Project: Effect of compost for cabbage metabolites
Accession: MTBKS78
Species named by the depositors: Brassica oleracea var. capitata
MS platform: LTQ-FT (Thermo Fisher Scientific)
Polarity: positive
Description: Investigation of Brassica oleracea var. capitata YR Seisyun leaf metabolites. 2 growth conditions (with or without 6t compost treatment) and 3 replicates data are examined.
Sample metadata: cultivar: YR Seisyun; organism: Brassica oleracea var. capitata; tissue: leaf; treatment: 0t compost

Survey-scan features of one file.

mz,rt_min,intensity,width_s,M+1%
736.490,50.98,1.1e4,23,-
769.551,50.98,6.1e3,7,-
430.371,51.01,2.0e4,32,-
743.434,51.01,1.6e4,10,-
1139.619,51.01,1.3e4,14,-
628.171,51.01,1.1e4,30,-
304.636,51.01,8.6e3,32,-
721.453,51.04,3.8e4,16,43
1315.739,51.04,3.3e4,146,-
1125.724,51.04,1.9e4,32,-
559.399,51.04,1.4e4,7,-
751.537,51.04,1.2e4,26,-
1360.813,51.04,1.2e4,26,-
610.307,51.04,8.4e3,56,-
589.483,51.06,2.8e4,25,48
376.021,51.06,2.0e4,9,-
644.591,51.06,1.7e4,16,-
378.018,51.06,1.5e4,16,-
818.915,51.06,1.0e4,50,-
702.536,51.06,9.6e3,38,-
611.168,51.06,7.6e3,9,-
738.506,51.06,7.4e3,17,-
117.591,51.06,7.2e3,19,-
773.518,51.09,2.0e4,30,-
539.630,51.09,1.8e4,12,-
768.547,51.09,1.5e4,23,-
768.525,51.09,1.3e4,34,-
732.482,51.09,9.8e3,28,-
188.019,51.12,2.6e4,7,-
729.447,51.12,1.3e4,19,-
811.375,51.12,1.2e4,82,-
1186.182,51.12,1.0e4,12,-
1083.622,51.12,6.4e3,10,-
271.188,51.12,6.1e3,13,-
1119.645,51.15,1.2e4,14,-
555.175,51.15,1.2e4,42,-
1060.681,51.18,1.0e4,9,-
336.326,51.21,2.7e4,15,-
189.018,51.21,1.8e4,38,-
611.264,51.21,5.9e3,11,-
1316.742,51.24,2.8e4,50,-
968.593,51.24,2.6e4,17,42
376.051,51.24,1.2e4,20,-
1123.505,51.24,8.8e3,16,-
726.299,51.24,8.5e3,19,-
381.040,51.24,8.3e3,36,-
658.510,51.27,2.0e4,36,-
1200.766,51.27,1.5e4,23,-
117.590,51.27,1.3e4,36,-
702.180,51.27,1.0e4,15,-
628.209,51.27,6.5e3,13,-
639.282,51.30,1.8e4,13,54
541.281,51.30,1.5e4,30,-
1119.653,51.30,1.5e4,58,63
801.476,51.33,3.2e4,13,-
796.480,51.33,1.5e4,19,-
1101.612,51.33,1.4e4,17,-
761.483,51.36,2.3e4,11,-
726.344,51.36,2.2e4,28,-
1440.026,51.36,1.2e4,22,-
612.288,51.36,1.1e4,13,-
366.282,51.39,2.2e4,22,-
609.315,51.39,9.9e3,15,-
733.504,51.39,9.5e3,15,-
810.940,51.39,8.3e3,40,-
381.028,51.39,7.9e3,17,-
732.611,51.39,7.0e3,20,-
1118.763,51.43,1.2e4,34,-
304.646,51.43,7.1e3,22,-
366.272,51.46,2.2e4,31,-
223.535,51.46,1.5e4,22,-
1439.019,51.46,1.4e4,22,-
376.022,51.49,2.5e4,19,-
366.282,51.49,2.2e4,15,-
189.017,51.49,1.8e4,38,-
732.500,51.49,1.7e4,33,-
998.292,51.49,9.8e3,19,-
374.569,51.49,7.6e3,15,-
607.278,51.49,7.2e3,9,-
309.997,51.52,3.2e4,31,-
1340.837,51.52,2.9e4,35,76
366.289,51.52,1.1e4,20,-
571.461,51.52,9.0e3,11,-
1102.637,51.52,8.2e3,15,-
1125.813,51.52,6.4e3,15,-
1464.122,51.55,2.6e4,18,92
754.545,51.55,2.4e4,33,-
614.484,51.55,2.0e4,36,-
630.191,51.55,1.7e4,47,-
1142.659,51.55,1.7e4,45,-
497.111,51.55,1.4e4,11,-
366.290,51.55,5.9e3,13,-
189.015,51.58,1.8e4,22,-
117.589,51.58,1.6e4,30,-
377.046,51.58,1.6e4,24,-
366.276,51.58,1.5e4,30,-
667.606,51.58,1.1e4,38,-
778.228,51.58,1.0e4,11,-
1036.776,51.61,2.4e4,27,-
777.234,51.61,1.2e4,36,-
1101.769,51.61,9.4e3,27,-
1176.195,51.64,2.5e4,24,92
519.138,51.64,7.2e3,29,-
1139.580,51.67,1.5e4,13,-
430.371,51.67,1.3e4,14,-
309.997,51.70,2.9e4,6,-
570.457,51.70,2.4e4,49,-
304.641,51.70,2.1e4,104,-
1066.641,51.70,1.7e4,98,-
117.589,51.70,1.5e4,52,-
304.636,51.70,1.0e4,75,-
1126.618,51.70,7.5e3,22,-
1016.498,51.73,2.5e4,99,-
794.505,51.73,1.9e4,11,-
539.625,51.73,1.7e4,16,-
562.363,51.73,1.2e4,15,-
1139.731,51.73,6.5e3,16,-
666.603,51.76,2.9e4,211,-
799.461,51.76,1.8e4,9,-
852.249,51.76,1.3e4,35,-
810.454,51.76,8.8e3,38,-
381.041,51.76,6.0e3,16,-
117.591,51.76,5.1e3,11,-
378.019,51.79,2.0e4,31,-
526.431,51.79,1.5e4,44,-
818.413,51.82,1.8e4,32,-
785.480,51.82,1.2e4,10,-
745.490,51.85,2.0e4,14,-
840.548,51.85,1.7e4,28,69
610.296,51.85,1.5e4,17,-
801.549,51.85,1.5e4,16,-
359.751,51.85,1.5e4,19,-
266.232,51.85,1.4e4,26,-
609.269,51.88,3.5e4,55,-
1140.576,51.88,1.6e4,146,-
796.577,51.88,1.2e4,12,-
309.998,51.91,3.6e4,21,26
796.594,51.91,3.5e4,35,52
1118.764,51.91,9.5e3,19,-
1029.517,51.91,7.2e3,14,-
1124.795,51.94,1.4e4,20,-
1035.428,51.94,1.4e4,9,-
1286.169,51.94,1.3e4,12,-
223.540,51.94,1.3e4,12,-
237.187,51.94,9.8e3,38,-
626.279,51.94,8.7e3,7,-
1105.583,51.94,7.5e3,19,-
999.558,51.97,3.2e4,24,68
377.047,51.97,1.6e4,17,-
617.514,51.97,1.6e4,31,-
1123.506,51.97,1.2e4,19,66
727.395,51.97,9.1e3,36,-
724.464,51.97,8.3e3,19,-
810.339,51.97,6.0e3,15,-
376.022,51.99,2.6e4,20,-
1102.638,51.99,8.5e3,31,-
188.019,52.02,3.3e4,26,-
189.018,52.02,2.1e4,68,-
1387.768,52.02,1.7e4,10,-
117.589,52.02,1.5e4,45,-
796.504,52.02,1.3e4,7,76
801.477,52.05,3.4e4,12,46
117.590,52.05,1.6e4,35,-
658.510,52.05,1.3e4,19,-
716.232,52.05,8.3e3,8,-
1371.381,52.08,2.5e4,49,-
1118.652,52.08,1.5e4,35,-
391.274,52.08,1.3e4,19,-
482.405,52.10,2.2e4,24,-
824.538,52.10,1.1e4,10,-
223.536,52.10,1.0e4,26,-
1126.619,52.10,9.8e3,26,-
1139.618,52.10,8.1e3,19,-
304.646,52.10,8.0e3,26,-
824.554,52.13,2.8e4,14,41
1139.573,52.13,1.7e4,303,-
610.306,52.13,9.0e3,52,-
1121.734,52.13,8.8e3,33,-
961.586,52.16,2.6e4,24,-
829.508,52.16,1.7e4,15,-
189.019,52.16,1.4e4,36,-
378.048,52.16,1.3e4,65,-
729.447,52.16,1.2e4,49,-
925.272,52.16,1.0e4,19,-
1148.325,52.16,9.4e3,12,-
1017.498,52.19,1.6e4,27,-
956.573,52.19,1.1e4,23,-
1139.695,52.22,1.1e4,16,-
776.233,52.25,2.3e4,122,51
311.995,52.25,1.3e4,115,-
998.290,52.25,1.3e4,31,-
304.646,52.25,1.0e4,52,-
307.994,52.25,7.3e3,16,-
643.588,52.28,3.3e4,132,57
842.653,52.28,2.4e4,21,36
962.589,52.28,2.0e4,23,-
1368.384,52.28,1.8e4,29,-
1231.750,52.28,1.7e4,23,-
1287.174,52.28,1.4e4,41,-
556.173,52.28,1.1e4,12,-
788.626,52.28,1.1e4,31,-
1000.286,52.28,9.4e3,19,-
970.647,52.28,8.7e3,10,-
1295.364,52.28,8.7e3,26,-
188.020,52.31,3.7e4,26,-
469.354,52.31,2.6e4,62,-
117.589,52.31,1.9e4,28,-
609.238,52.31,1.4e4,47,-
352.321,52.31,1.3e4,12,-
842.695,52.31,1.3e4,45,-
1036.776,52.31,1.0e4,32,-
1101.632,52.31,8.4e3,25,-
309.997,52.34,3.7e4,29,-
1123.534,52.34,3.4e4,44,65
1124.756,52.34,3.3e4,250,-
561.827,52.34,2.8e4,180,32
864.655,52.34,2.2e4,72,-
738.507,52.34,1.6e4,67,-
1123.792,52.34,1.5e4,61,-
1127.693,52.34,1.5e4,44,-
704.209,52.34,1.5e4,17,-
1029.517,52.34,1.3e4,21,-
1124.507,52.34,1.2e4,7,-
1123.826,52.34,1.1e4,21,-
376.051,52.34,8.5e3,33,-
376.017,52.34,7.9e3,43,-
844.679,52.37,2.6e4,41,-
562.344,52.37,2.5e4,272,-
818.413,52.37,1.5e4,19,-
999.290,52.37,1.5e4,9,-
469.400,52.37,1.2e4,12,-
438.379,52.37,1.2e4,21,-
117.591,52.37,9.2e3,23,-
842.716,52.37,7.6e3,35,-
363.181,52.40,1.6e4,50,-
1372.382,52.40,1.4e4,17,-
1231.247,52.40,1.3e4,19,100
843.630,52.40,1.2e4,76,-
374.569,52.40,1.1e4,55,-
1451.948,52.40,9.4e3,16,-
842.590,52.40,6.7e3,28,-
1369.383,52.42,2.5e4,111,-
379.034,52.42,2.1e4,12,-
561.861,52.42,1.5e4,171,-
570.458,52.42,1.5e4,14,-
430.371,52.42,1.4e4,24,-
1382.397,52.42,1.1e4,40,-
703.213,52.45,1.8e4,97,-
799.441,52.45,1.3e4,17,-
541.281,52.45,1.1e4,10,-
783.466,52.48,3.9e4,10,-
761.485,52.48,1.9e4,9,-
1028.515,52.48,1.4e4,43,-
1125.613,52.54,2.9e4,248,-
780.527,52.54,1.9e4,10,57
391.284,52.54,1.7e4,21,-
1383.399,52.54,1.4e4,65,-
1450.949,52.54,1.1e4,19,-
865.658,52.54,1.1e4,8,-
628.173,52.54,6.5e3,38,-
1133.744,52.57,1.5e4,14,-
924.272,52.57,1.4e4,90,-
562.363,52.57,1.1e4,58,-
716.230,52.57,7.6e3,17,-
125.347,52.57,6.7e3,10,-
188.019,52.60,3.1e4,13,-
309.997,52.60,2.7e4,11,-
117.590,52.60,1.7e4,44,-
526.432,52.60,1.2e4,18,-
777.550,52.60,1.1e4,13,-
562.328,52.62,1.9e4,179,-
117.589,52.62,1.4e4,41,-
1444.401,52.62,1.3e4,10,-
235.185,52.62,1.3e4,34,-
607.249,52.62,1.2e4,11,-
616.502,52.65,2.2e4,25,-
188.021,52.65,1.3e4,26,-
1121.734,52.65,1.0e4,29,-
497.111,52.68,1.0e4,11,-
816.511,52.68,1.0e4,16,-
377.024,52.68,6.1e3,13,-
1385.824,52.70,2.3e4,27,63
794.536,52.70,1.6e4,25,-
1221.345,52.70,9.4e3,18,-
1118.764,52.70,7.5e3,14,-
1141.582,52.70,7.2e3,20,-
615.498,52.73,3.5e4,34,-
842.626,52.73,2.0e4,49,-
724.371,52.73,1.8e4,19,53
359.751,52.73,1.5e4,58,-
1139.732,52.73,9.6e3,43,-
363.187,52.73,9.1e3,9,-
815.507,52.75,2.0e4,22,-
1296.363,52.75,1.5e4,17,-
303.647,52.75,1.4e4,11,-
482.405,52.75,1.2e4,11,-
562.354,52.75,8.4e3,9,-
830.672,52.75,7.0e3,22,-
704.208,52.75,6.7e3,9,-
810.454,52.75,6.6e3,23,-
728.333,52.75,5.0e3,22,-
1370.382,52.78,2.9e4,33,-
607.303,52.78,2.7e4,27,51
608.269,52.78,1.7e4,38,-
1107.675,52.78,1.6e4,90,-
822.537,52.78,1.5e4,12,-
1125.761,52.78,1.3e4,229,-
539.637,52.78,1.3e4,23,-
1373.381,52.78,1.0e4,36,-
799.494,52.78,9.3e3,22,-
1119.766,52.78,9.2e3,12,-
724.454,52.78,8.9e3,28,-
1146.328,52.78,7.7e3,14,-
303.642,52.78,6.6e3,19,-
309.997,52.81,3.0e4,22,-
363.181,52.81,1.9e4,19,-
796.584,52.81,1.7e4,16,-
189.018,52.81,1.5e4,11,-
667.607,52.81,1.3e4,63,-
630.191,52.81,1.1e4,17,-
608.316,52.81,1.1e4,17,-
303.639,52.81,7.5e3,19,-
800.537,52.83,2.7e4,30,-
607.281,52.83,1.7e4,17,-
117.590,52.83,1.6e4,29,-
1231.746,52.83,1.3e4,19,-
562.847,52.83,1.1e4,82,-
1140.701,52.83,9.2e3,40,-
1387.831,52.83,8.5e3,6,-
1140.737,52.83,8.4e3,15,-
380.040,52.86,2.3e4,39,-
1495.764,52.86,1.9e4,407,-
555.175,52.86,1.4e4,29,-
541.280,52.86,1.3e4,14,-
794.561,52.86,1.3e4,25,-
795.565,52.86,1.1e4,19,-
188.019,52.88,2.8e4,25,-
708.468,52.88,9.7e3,16,-
1124.510,52.88,8.6e3,12,-
865.658,52.91,1.1e4,11,-
235.165,52.93,3.6e4,20,-
851.253,52.93,1.5e4,49,-
727.348,52.93,1.5e4,110,-
1384.395,52.93,1.5e4,16,-
381.035,52.96,4.0e4,22,-
382.029,52.96,3.3e4,38,-
497.111,52.96,1.9e4,14,-
1123.508,52.96,1.0e4,59,-
1141.589,52.96,9.8e3,11,-
539.629,52.99,1.2e4,11,-
188.017,53.01,2.1e4,97,-
1036.428,53.01,1.4e4,24,-
363.188,53.01,9.6e3,27,-
778.511,53.04,2.5e4,11,56
1127.691,53.04,1.5e4,74,-
704.210,53.04,1.2e4,17,-
496.117,53.04,8.5e3,24,-
729.369,53.07,1.5e4,26,-
1017.495,53.07,1.0e4,11,-
843.656,53.07,8.2e3,36,-
307.993,53.07,5.7e3,24,-
1106.671,53.09,3.6e4,249,-
926.271,53.09,1.3e4,45,-
610.306,53.09,6.3e3,8,-
726.422,53.12,7.1e3,13,-
798.537,53.15,2.6e4,10,-
816.640,53.15,1.9e4,47,-
555.175,53.15,1.3e4,8,-
816.614,53.15,1.2e4,59,-
818.663,53.15,1.2e4,21,-
391.284,53.15,1.0e4,14,-
1101.635,53.15,9.9e3,24,-
378.049,53.15,8.9e3,27,-
376.051,53.15,6.4e3,11,-
309.997,53.17,2.7e4,19,-
1125.542,53.17,8.2e3,35,-
726.300,53.20,2.0e4,36,-
189.018,53.20,1.6e4,21,-
311.994,53.20,1.1e4,38,-
236.168,53.20,9.8e3,19,-
1140.700,53.20,6.4e3,11,-
304.645,53.23,7.1e3,29,-
1383.403,53.25,1.2e4,16,-
556.173,53.25,1.1e4,24,-
1028.516,53.25,1.0e4,18,-
842.651,53.25,7.8e3,10,-
1101.606,53.25,6.5e3,19,-
1061.685,53.25,6.1e3,15,-
850.219,53.25,5.6e3,15,-
817.643,53.28,1.2e4,21,-
610.271,53.28,1.1e4,18,-
1295.364,53.28,1.0e4,18,-
999.290,53.28,1.0e4,21,-
817.617,53.28,6.9e3,8,-
363.181,53.31,2.1e4,30,-
235.186,53.31,1.1e4,20,-
724.458,53.31,1.0e4,100,-
562.847,53.31,9.4e3,18,-
822.538,53.33,1.3e4,18,-
1121.641,53.36,2.5e4,36,-
